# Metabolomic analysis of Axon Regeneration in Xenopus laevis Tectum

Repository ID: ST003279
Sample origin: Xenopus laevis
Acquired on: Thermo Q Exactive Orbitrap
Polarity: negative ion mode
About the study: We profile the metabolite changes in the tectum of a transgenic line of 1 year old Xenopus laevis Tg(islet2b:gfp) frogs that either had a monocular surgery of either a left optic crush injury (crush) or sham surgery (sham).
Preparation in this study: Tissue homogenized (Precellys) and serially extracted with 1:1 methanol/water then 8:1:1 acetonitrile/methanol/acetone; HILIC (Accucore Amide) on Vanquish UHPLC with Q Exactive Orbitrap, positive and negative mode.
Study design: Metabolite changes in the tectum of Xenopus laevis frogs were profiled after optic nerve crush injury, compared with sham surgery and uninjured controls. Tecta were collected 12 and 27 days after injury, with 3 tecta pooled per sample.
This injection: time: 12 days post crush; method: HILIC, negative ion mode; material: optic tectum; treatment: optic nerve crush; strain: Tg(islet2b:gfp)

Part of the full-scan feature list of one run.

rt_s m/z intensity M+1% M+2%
92 93.0067 8.0e3 - -
92 182.8961 7.8e3 - -
92 263.1152 7.5e3 - -
92 305.9634 7.4e3 - -
92 231.9316 7.4e3 - -
92 235.9261 7.3e3 - -
92 265.8775 7.1e3 - -
92 298.9432 6.9e3 - -
92 307.9608 6.8e3 - -
92 236.0806 6.8e3 - -
92 105.9593 6.7e3 - -
92 259.8164 6.6e3 - -
92 258.9162 6.2e3 - -
92 170.8833 6.1e3 - -
92 173.0843 5.8e3 - -
92 311.1690 5.7e3 - -
92 126.8800 5.1e3 - -
92 159.8860 5.0e3 - -
92 384.9357 4.3e3 - -
92 177.8441 3.9e3 - -
92 111.0189 3.7e3 - -
92 176.8362 3.6e3 - -
92 124.8899 3.5e3 - -
92 125.8992 3.5e3 - -
92 210.8837 3.1e3 - -
92 98.9056 2.4e3 - -
92 275.8243 2.3e3 - -
94 160.8418 3.2e4 - -
96 178.9766 3.5e4 - -
96 194.9881 7.7e3 - -
98 225.7955 5.7e4 11 19
98 139.0010 4.8e4 - -
98 243.8993 3.5e4 - -
98 190.9279 2.5e4 - -
98 186.8970 1.5e4 - -
98 245.8948 1.5e4 - -
98 142.8957 1.1e4 - -
98 180.8780 8.4e3 - -
98 189.9307 3.8e3 - -
99 157.8715 5.6e4 - -
99 191.8546 5.4e4 - -
99 136.8609 5.1e4 - -
99 205.8392 4.6e4 - -
99 185.8651 3.4e4 - -
99 157.8703 3.3e4 - -
99 218.8168 3.1e4 - -
99 220.8140 3.1e4 - -
99 226.8237 3.0e4 - -
99 178.8798 2.5e4 - -
99 138.8592 2.2e4 - -
99 255.8222 1.4e4 - -
99 209.8334 1.3e4 - -
99 257.8193 1.2e4 - -
99 158.8458 1.1e4 - -
99 180.8990 9.8e3 - -
99 186.1031 9.8e3 - -
99 105.9592 9.2e3 - -
99 159.8778 8.9e3 - -
99 170.8701 8.9e3 - -
99 251.8459 8.2e3 - -
99 314.1125 8.1e3 - -
99 239.7602 7.5e3 - -
99 166.8324 6.7e3 - -
99 243.7552 6.2e3 - -
99 220.8342 6.0e3 - -
99 263.1151 6.0e3 - -
99 287.0783 4.8e3 - -
99 169.8329 4.4e3 - -
99 179.8411 4.2e3 - -
99 228.8209 3.4e3 - -
102 178.9766 4.5e4 - -
102 139.0010 4.4e4 - -
102 144.9909 1.8e4 - -
102 352.0729 1.2e4 - -
102 84.9894 3.9e3 - -
103 212.8844 6.1e4 - -
103 146.9378 5.5e4 - -
103 186.8971 5.4e4 - -
103 243.8994 5.4e4 - -
103 170.8702 5.2e4 - -
103 137.0082 5.0e4 - -
103 186.0014 4.9e4 - -
103 197.8894 4.8e4 - -
103 128.9586 4.4e4 - -
103 207.9183 4.3e4 - -
103 129.9748 3.9e4 - -
103 172.8672 3.6e4 - -
103 161.8750 3.5e4 - -
103 68.9944 3.3e4 - -
103 82.9706 3.2e4 - -
103 114.0163 2.8e4 - -
103 146.9651 2.7e4 - -
103 182.8962 2.6e4 - -
103 148.0065 2.6e4 - -
103 209.8335 2.5e4 - -
103 224.9086 2.4e4 - -
103 123.9010 2.4e4 - -
103 245.8948 2.2e4 - -
103 248.9606 2.1e4 - -
103 258.9161 2.0e4 - -
103 336.8593 2.0e4 - -
103 239.9036 1.9e4 - -
103 235.9261 1.8e4 - -
103 135.9700 1.7e4 - -
103 186.1030 1.6e4 - -
103 232.7636 1.6e4 - -
103 265.8775 1.5e4 - -
103 230.7662 1.5e4 - -
103 166.8325 1.5e4 - -
103 126.8800 1.4e4 - -
103 253.7728 1.4e4 - -
103 143.8642 1.3e4 - -
103 200.1188 1.3e4 - -
103 325.1847 1.3e4 11 -
103 226.8013 1.3e4 - -
103 231.9317 1.2e4 - -
103 119.9459 1.2e4 - -
103 199.8865 1.2e4 - -
103 234.7614 1.2e4 - -
103 179.9022 1.1e4 - -
103 240.9021 1.1e4 - -
103 210.8670 1.0e4 - -
103 125.8992 9.9e3 - -
103 316.9482 9.8e3 - -
103 213.9163 9.4e3 - -
103 264.9348 9.3e3 - -
103 122.8930 9.2e3 - -
103 255.7708 8.8e3 - -
103 311.1690 8.3e3 - -
103 159.8860 8.2e3 - -
103 144.8940 8.0e3 - -
103 213.8828 7.8e3 - -
103 248.8872 7.7e3 - -
103 215.8683 7.4e3 - -
103 152.9246 7.3e3 - -
103 144.8927 7.0e3 - -
103 173.0843 7.0e3 - -
103 197.9628 6.2e3 - -
103 108.9345 5.3e3 - -
103 256.0492 5.3e3 - -
103 125.8980 5.2e3 - -
103 153.8991 5.2e3 - -
103 332.9222 5.2e3 - -
103 196.8925 5.0e3 - -
103 384.9358 4.8e3 - -
103 118.9297 4.6e3 - -
103 372.1306 4.3e3 - -
103 339.2002 4.2e3 - -
103 315.7344 4.1e3 - -
103 121.9430 4.0e3 - -
103 225.8971 4.0e3 - -
103 181.8993 3.9e3 - -
103 103.9189 3.5e3 - -
103 124.9830 3.3e3 - -
103 156.8727 3.1e3 - -
103 217.8653 3.1e3 - -
103 127.8963 2.7e3 - -
104 159.8687 4.4e4 - -
104 227.7937 2.2e4 - -
104 246.8051 1.5e4 21 -
104 305.9635 1.5e4 - -
104 298.9431 6.8e3 - -
104 309.9587 5.6e3 - -
104 102.9557 4.5e3 - -
104 111.0189 3.5e3 - -
104 175.9805 3.5e3 - -
104 789.4257 2.8e3 - -
104 87.7154 2.4e3 - -
105 139.0010 6.0e4 - -
105 205.8393 5.7e4 - -
105 190.9280 4.9e4 - -
105 138.8592 4.1e4 - -
105 220.8140 3.6e4 - -
105 218.8169 3.5e4 - -
105 178.8798 2.8e4 - -
105 226.8238 2.6e4 - -
105 158.8459 2.6e4 - -
105 257.8194 2.4e4 - -
105 255.8222 2.2e4 - -
105 141.8672 2.2e4 - -
105 180.9725 1.9e4 - -
105 138.0046 1.7e4 - -
105 180.8780 1.4e4 - -
105 277.1308 1.4e4 - -
105 105.9593 1.3e4 - -
105 307.9610 1.1e4 - -
105 263.1152 1.1e4 - -
105 222.8111 1.0e4 - -
105 249.0994 9.8e3 - -
105 259.8165 7.0e3 - -
105 177.8441 5.9e3 - -
105 177.8648 5.3e3 - -
105 408.1793 5.0e3 - -
105 133.9908 4.9e3 - -
105 286.0894 3.4e3 - -
105 181.8370 3.1e3 - -
105 216.8216 2.8e3 - -
105 179.8617 2.6e3 - -
105 87.7144 2.6e3 - -
105 273.8274 2.6e3 - -
